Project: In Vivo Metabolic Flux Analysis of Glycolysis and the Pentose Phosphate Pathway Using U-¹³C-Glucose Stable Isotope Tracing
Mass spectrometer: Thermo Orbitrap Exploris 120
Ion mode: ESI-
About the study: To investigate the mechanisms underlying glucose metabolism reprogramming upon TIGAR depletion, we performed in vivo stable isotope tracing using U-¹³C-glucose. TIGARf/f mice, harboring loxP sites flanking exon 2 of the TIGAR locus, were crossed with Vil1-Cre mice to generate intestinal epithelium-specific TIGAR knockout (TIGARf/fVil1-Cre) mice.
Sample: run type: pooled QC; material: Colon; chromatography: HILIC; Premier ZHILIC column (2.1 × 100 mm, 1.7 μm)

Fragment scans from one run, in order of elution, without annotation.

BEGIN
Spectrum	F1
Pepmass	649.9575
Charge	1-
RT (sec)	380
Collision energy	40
1) (202.079; 100)
2) (203.087; 91)
3) (201.072; 55)
4) (140.976; 4)
END

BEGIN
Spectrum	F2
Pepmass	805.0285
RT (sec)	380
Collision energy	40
1) (202.079; 100)
2) (203.086; 87)
3) (201.071; 49)
4) (202.054; 4)
5) (354.732; 3)
6) (136.892; 3)
7) (117.024; 3)
8) (498.279; 3)
9) (567.507; 3)
10) (441.221; 3)
END

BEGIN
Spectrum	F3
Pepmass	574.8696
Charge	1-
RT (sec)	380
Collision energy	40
1) (202.079; 100)
2) (203.087; 94)
3) (201.072; 42)
4) (108.917; 4)
5) (333.315; 3)
6) (70.073; 3)
END

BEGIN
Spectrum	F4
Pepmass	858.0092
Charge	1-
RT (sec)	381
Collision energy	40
1) (202.079; 100)
2) (203.087; 81)
3) (201.071; 46)
4) (676.939; 8)
5) (313.823; 5)
6) (233.855; 4)
7) (78.959; 4)
8) (101.023; 4)
9) (225.010; 3)
10) (295.810; 3)
11) (544.898; 3)
END

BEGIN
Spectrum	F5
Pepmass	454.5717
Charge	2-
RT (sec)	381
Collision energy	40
1) (202.079; 100)
2) (203.087; 76)
3) (201.071; 42)
4) (78.959; 12)
5) (116.954; 4)
6) (382.551; 4)
7) (134.047; 4)
8) (375.185; 3)
9) (58.762; 3)
10) (861.354; 3)
11) (77.424; 3)
12) (66.879; 3)
END

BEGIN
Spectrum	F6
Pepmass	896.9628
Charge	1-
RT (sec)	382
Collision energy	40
1) (202.079; 100)
2) (203.087; 97)
3) (201.071; 53)
4) (676.936; 8)
5) (78.959; 5)
6) (784.561; 3)
7) (52.022; 3)
END

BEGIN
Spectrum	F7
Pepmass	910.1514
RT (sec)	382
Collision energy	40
1) (202.079; 100)
2) (203.087; 100)
3) (201.071; 56)
4) (78.959; 10)
5) (454.361; 4)
6) (276.139; 4)
7) (304.718; 4)
8) (358.845; 4)
9) (342.707; 3)
END

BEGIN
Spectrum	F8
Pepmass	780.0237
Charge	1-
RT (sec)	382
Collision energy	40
1) (202.079; 100)
2) (203.087; 97)
3) (201.072; 48)
4) (78.959; 8)
5) (158.925; 5)
6) (631.800; 4)
7) (134.030; 4)
8) (202.103; 4)
9) (203.051; 4)
10) (134.047; 4)
11) (617.229; 3)
12) (453.334; 3)
13) (655.725; 3)
14) (99.970; 3)
END

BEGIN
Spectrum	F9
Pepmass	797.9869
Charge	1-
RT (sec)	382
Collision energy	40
1) (202.079; 100)
2) (203.087; 81)
3) (201.072; 37)
4) (233.854; 8)
5) (676.940; 7)
6) (313.823; 6)
7) (544.899; 5)
8) (294.813; 4)
9) (706.114; 3)
10) (627.008; 3)
11) (295.810; 3)
END

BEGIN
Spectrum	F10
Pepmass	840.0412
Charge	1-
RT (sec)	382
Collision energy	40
1) (202.079; 100)
2) (203.087; 98)
3) (201.071; 52)
4) (101.017; 5)
5) (130.173; 4)
6) (573.474; 4)
7) (197.129; 4)
8) (126.976; 4)
9) (135.898; 3)
10) (227.974; 3)
11) (202.058; 3)
END

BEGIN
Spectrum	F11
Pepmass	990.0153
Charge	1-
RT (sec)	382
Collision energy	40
1) (202.079; 100)
2) (203.087; 85)
3) (201.071; 43)
4) (676.947; 4)
5) (54.070; 4)
6) (357.308; 3)
7) (98.044; 3)
8) (50.026; 3)
9) (82.991; 3)
10) (90.065; 3)
END

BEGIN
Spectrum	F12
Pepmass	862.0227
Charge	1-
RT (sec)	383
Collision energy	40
1) (202.079; 100)
2) (203.087; 87)
3) (201.072; 48)
4) (78.959; 8)
5) (642.004; 7)
6) (294.941; 4)
7) (606.753; 4)
8) (59.921; 3)
9) (149.924; 3)
END
